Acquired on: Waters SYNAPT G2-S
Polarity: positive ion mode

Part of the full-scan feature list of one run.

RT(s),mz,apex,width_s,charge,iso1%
180,236.091,3.1e2,8,-,-
181,125.096,3.3e3,5,-,-
181,191.143,2.2e3,5,-,-
181,264.120,2.0e3,5,-,-
181,275.091,1.8e3,5,-,-
181,139.112,1.6e3,5,-,-
181,121.065,8.6e2,16,-,-
181,451.121,5.8e2,6,-,-
181,195.137,5.3e2,5,-,-
181,269.172,4.6e2,13,-,-
182,447.091,5.6e3,4,1,20
182,209.154,1.3e3,5,-,-
182,238.107,8.7e2,4,-,-
182,369.151,7.9e2,7,-,-
182,320.151,3.8e2,8,-,-
183,123.044,6.1e3,5,-,-
183,308.104,3.0e3,4,-,-
183,107.049,2.5e3,6,-,-
183,133.065,1.8e3,5,-,-
183,479.166,1.8e3,4,-,-
183,237.149,1.6e3,9,-,-
183,251.163,9.5e2,3,-,-
183,293.149,8.7e2,6,-,-
184,271.060,5.9e3,5,1,20
184,419.133,5.2e3,4,-,-
184,457.087,5.0e3,4,1,25
184,868.231,9.2e2,5,-,-
184,266.174,4.4e2,4,-,-
184,144.081,4.3e2,14,-,-
185,547.068,4.1e3,4,1,29
185,465.072,3.1e3,4,-,-
185,435.112,2.2e3,4,-,-
185,464.066,2.0e3,4,-,-
185,377.092,8.4e2,4,-,-
185,413.213,5.9e2,10,-,-
185,193.159,5.8e2,9,-,-
185,246.043,5.5e2,4,-,-
185,227.070,4.1e2,11,-,-
185,265.143,3.4e2,19,-,-
185,200.038,3.3e2,5,-,-
